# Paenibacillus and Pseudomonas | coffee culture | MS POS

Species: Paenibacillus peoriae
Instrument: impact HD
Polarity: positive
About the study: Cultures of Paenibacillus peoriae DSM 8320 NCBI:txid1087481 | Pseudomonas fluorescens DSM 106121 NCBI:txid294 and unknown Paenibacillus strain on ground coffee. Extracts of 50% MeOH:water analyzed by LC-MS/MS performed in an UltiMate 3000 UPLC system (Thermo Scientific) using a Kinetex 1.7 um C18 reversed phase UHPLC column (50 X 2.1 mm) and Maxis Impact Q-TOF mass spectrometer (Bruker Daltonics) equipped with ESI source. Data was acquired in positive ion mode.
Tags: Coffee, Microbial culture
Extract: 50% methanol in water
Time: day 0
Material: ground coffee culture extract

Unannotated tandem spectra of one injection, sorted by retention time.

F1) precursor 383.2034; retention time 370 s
104.950 ... 8 / 134.965 ... 28 / 138.028 ... 8 / 160.981 ... 9 / 184.859 ... 21 / 185.858 ... 8 / 195.059 ... 15 / 197.049 ... 6 / 301.194 ... 100 / 302.198 ... 8

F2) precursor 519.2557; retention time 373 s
104.063 ... 5 / 163.004 ... 4 / 184.044 ... 6 / 184.858 ... 6 / 186.966 ... 7 / 195.059 ... 15 / 237.013 ... 3 / 399.052 ... 3 / 517.379 ... 4 / 519.256 ... 100

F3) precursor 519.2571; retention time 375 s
104.946 ... 8 / 128.915 ... 4 / 134.966 ... 5 / 184.860 ... 17 / 186.964 ... 8 / 195.057 ... 17 / 296.883 ... 4 / 399.058 ... 9 / 516.402 ... 4 / 519.256 ... 100

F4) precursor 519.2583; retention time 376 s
120.946 ... 4 / 128.913 ... 3 / 184.042 ... 5 / 184.858 ... 14 / 186.965 ... 7 / 195.060 ... 21 / 237.009 ... 4 / 337.095 ... 3 / 399.056 ... 5 / 519.256 ... 100

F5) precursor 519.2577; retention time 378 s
104.948 ... 6 / 184.041 ... 5 / 184.859 ... 14 / 186.964 ... 4 / 195.059 ... 14 / 200.836 ... 4 / 237.011 ... 4 / 399.055 ... 4 / 517.394 ... 4 / 519.257 ... 100

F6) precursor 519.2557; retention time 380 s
104.947 ... 3 / 120.946 ... 4 / 163.007 ... 7 / 184.861 ... 16 / 195.058 ... 12 / 196.060 ... 3 / 266.870 ... 4 / 399.055 ... 8 / 517.356 ... 3 / 519.258 ... 100

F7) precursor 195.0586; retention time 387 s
83.011 ... 6 / 108.996 ... 4 / 110.028 ... 21 / 123.002 ... 15 / 138.028 ... 100 / 139.031 ... 6 / 195.059 ... 28

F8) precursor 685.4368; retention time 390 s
184.857 ... 6 / 185.865 ... 4 / 195.061 ... 10 / 251.129 ... 4 / 399.054 ... 7 / 519.256 ... 14 / 520.267 ... 5 / 603.459 ... 4 / 683.427 ... 5 / 685.439 ... 100

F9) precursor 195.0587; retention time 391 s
83.011 ... 6 / 108.996 ... 3 / 110.028 ... 25 / 123.002 ... 15 / 138.028 ... 100 / 139.031 ... 7 / 195.059 ... 29

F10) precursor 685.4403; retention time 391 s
134.966 ... 3 / 184.859 ... 7 / 195.059 ... 9 / 346.776 ... 7 / 459.168 ... 3 / 519.264 ... 12 / 520.263 ... 7 / 520.935 ... 3 / 626.112 ... 3 / 685.439 ... 100

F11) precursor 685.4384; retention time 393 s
184.861 ... 4 / 185.863 ... 2 / 195.058 ... 4 / 200.835 ... 2 / 346.773 ... 5 / 399.056 ... 3 / 519.259 ... 8 / 520.263 ... 4 / 683.430 ... 4 / 685.437 ... 100

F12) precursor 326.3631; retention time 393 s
104.947 ... 3 / 160.985 ... 6 / 184.858 ... 21 / 185.174 ... 2 / 185.860 ... 2 / 186.191 ... 22 / 187.196 ... 4 / 212.046 ... 2 / 283.245 ... 3 / 326.364 ... 100

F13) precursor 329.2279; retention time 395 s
184.858 ... 39 / 185.863 ... 12 / 186.191 ... 15 / 187.193 ... 13 / 187.221 ... 3 / 283.242 ... 6 / 326.365 ... 35 / 327.366 ... 100

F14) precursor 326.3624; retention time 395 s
104.946 ... 1 / 160.985 ... 3 / 182.868 ... 1 / 184.177 ... 2 / 184.858 ... 11 / 185.862 ... 3 / 186.192 ... 18 / 187.196 ... 2 / 324.121 ... 1 / 326.363 ... 100

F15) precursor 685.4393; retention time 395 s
160.983 ... 2 / 182.864 ... 2 / 184.858 ... 4 / 195.060 ... 3 / 519.258 ... 13 / 520.261 ... 4 / 642.423 ... 2 / 643.419 ... 2 / 683.298 ... 2 / 685.438 ... 100

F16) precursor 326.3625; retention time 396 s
104.944 ... 1 / 160.986 ... 2 / 162.966 ... 1 / 184.179 ... 2 / 184.859 ... 15 / 185.864 ... 1 / 186.191 ... 28 / 187.195 ... 1 / 283.240 ... 1 / 326.363 ... 100

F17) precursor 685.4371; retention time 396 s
160.005 ... 3 / 184.857 ... 3 / 195.055 ... 7 / 237.014 ... 2 / 269.848 ... 3 / 346.775 ... 3 / 504.669 ... 2 / 519.256 ... 6 / 520.261 ... 3 / 685.436 ... 100

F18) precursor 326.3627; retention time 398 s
80.897 ... 1 / 137.017 ... 1 / 160.985 ... 1 / 162.966 ... 1 / 184.176 ... 4 / 184.859 ... 10 / 185.864 ... 1 / 186.191 ... 27 / 187.195 ... 2 / 326.362 ... 100

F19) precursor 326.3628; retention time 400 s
71.034 ... 1 / 104.948 ... 2 / 134.964 ... 1 / 160.985 ... 3 / 184.177 ... 3 / 184.857 ... 7 / 185.858 ... 2 / 186.191 ... 22 / 187.195 ... 4 / 326.363 ... 100

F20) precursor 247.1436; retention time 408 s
104.947 ... 9 / 107.017 ... 6 / 124.046 ... 100 / 125.048 ... 9 / 148.050 ... 18 / 149.056 ... 6 / 165.081 ... 6 / 176.076 ... 6 / 184.858 ... 19 / 219.056 ... 5

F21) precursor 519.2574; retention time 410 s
163.005 ... 2 / 184.858 ... 13 / 191.002 ... 2 / 195.058 ... 4 / 199.006 ... 2 / 237.011 ... 4 / 253.072 ... 2 / 399.070 ... 3 / 517.376 ... 3 / 519.258 ... 100

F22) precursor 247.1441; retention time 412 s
104.949 ... 6 / 124.046 ... 100 / 148.050 ... 21 / 162.967 ... 6 / 165.079 ... 8 / 184.859 ... 11 / 186.065 ... 7 / 228.087 ... 6

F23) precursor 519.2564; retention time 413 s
104.949 ... 2 / 120.944 ... 2 / 182.865 ... 3 / 184.857 ... 12 / 195.060 ... 3 / 237.010 ... 4 / 251.110 ... 2 / 377.068 ... 2 / 517.354 ... 4 / 519.257 ... 100

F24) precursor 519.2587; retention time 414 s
104.950 ... 2 / 184.860 ... 10 / 195.058 ... 5 / 224.989 ... 3 / 326.046 ... 2 / 334.876 ... 2 / 399.058 ... 3 / 517.308 ... 2 / 517.366 ... 3 / 519.257 ... 100

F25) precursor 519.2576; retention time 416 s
104.949 ... 3 / 120.946 ... 2 / 175.003 ... 2 / 184.860 ... 14 / 186.967 ... 3 / 195.057 ... 5 / 237.012 ... 3 / 399.053 ... 5 / 517.371 ... 2 / 519.257 ... 100

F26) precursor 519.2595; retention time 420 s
160.000 ... 2 / 176.984 ... 2 / 184.858 ... 10 / 186.966 ... 2 / 218.997 ... 4 / 224.991 ... 3 / 237.006 ... 2 / 399.058 ... 6 / 516.454 ... 2 / 519.259 ... 100

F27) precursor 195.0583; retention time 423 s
68.991 ... 2 / 83.011 ... 7 / 108.996 ... 5 / 110.028 ... 22 / 123.002 ... 13 / 138.028 ... 100 / 139.031 ... 7 / 195.058 ... 32

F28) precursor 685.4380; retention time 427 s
104.948 ... 1 / 134.962 ... 1 / 184.858 ... 3 / 191.055 ... 1 / 325.140 ... 1 / 346.774 ... 1 / 519.255 ... 4 / 520.261 ... 1 / 683.445 ... 1 / 685.438 ... 100

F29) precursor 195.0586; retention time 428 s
83.011 ... 6 / 108.996 ... 5 / 110.028 ... 27 / 111.011 ... 2 / 123.001 ... 13 / 138.028 ... 100 / 139.031 ... 5 / 195.059 ... 26

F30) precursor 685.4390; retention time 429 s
160.005 ... 1 / 184.859 ... 3 / 284.789 ... 1 / 302.806 ... 1 / 346.773 ... 1 / 348.882 ... 1 / 519.257 ... 4 / 520.258 ... 2 / 683.440 ... 1 / 685.438 ... 100
